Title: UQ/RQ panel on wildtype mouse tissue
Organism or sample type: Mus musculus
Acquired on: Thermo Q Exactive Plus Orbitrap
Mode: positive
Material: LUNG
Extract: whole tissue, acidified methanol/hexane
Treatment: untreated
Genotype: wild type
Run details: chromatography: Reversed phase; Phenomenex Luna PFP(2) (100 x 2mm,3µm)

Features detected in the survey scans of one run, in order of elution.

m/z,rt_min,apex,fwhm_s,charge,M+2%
645.453,4.50,3.5e4,3,-,-
619.421,4.50,3.3e4,12,-,-
782.663,4.50,3.2e4,7,-,-
947.756,4.50,3.2e4,5,-,-
987.729,4.50,2.3e4,4,-,-
767.506,4.50,2.2e4,6,-,-
989.727,4.50,2.1e4,7,-,-
714.457,4.50,2.0e4,4,-,-
611.445,4.50,1.6e4,4,-,-
695.447,4.51,3.9e4,9,-,-
790.579,4.51,3.8e4,6,-,-
847.611,4.51,3.5e4,7,-,-
879.745,4.51,3.5e4,5,-,-
751.502,4.51,3.4e4,7,-,-
635.425,4.51,3.3e4,6,-,-
627.540,4.51,3.2e4,3,-,-
779.516,4.51,3.2e4,3,-,-
973.731,4.51,3.1e4,9,1,-
701.401,4.51,3.0e4,10,-,-
734.548,4.51,3.0e4,6,-,-
972.758,4.51,3.0e4,14,-,-
748.528,4.51,2.9e4,7,-,-
862.623,4.51,2.9e4,4,-,-
864.598,4.51,2.7e4,2,-,-
900.784,4.51,2.4e4,4,-,-
995.674,4.51,2.4e4,8,-,-
956.724,4.51,2.4e4,7,-,-
990.737,4.51,2.2e4,9,-,-
653.548,4.51,2.1e4,4,-,-
646.546,4.51,2.0e4,4,-,-
833.438,4.51,1.6e4,7,-,-
651.622,4.51,1.3e4,8,-,-
675.500,4.52,3.7e4,9,1,-
953.730,4.52,3.5e4,5,-,-
949.674,4.52,3.1e4,3,-,-
984.719,4.52,3.0e4,3,1,-
674.496,4.52,3.0e4,7,-,-
637.392,4.52,2.6e4,24,-,-
607.570,4.52,2.0e4,11,-,-
671.579,4.52,1.7e4,4,-,-
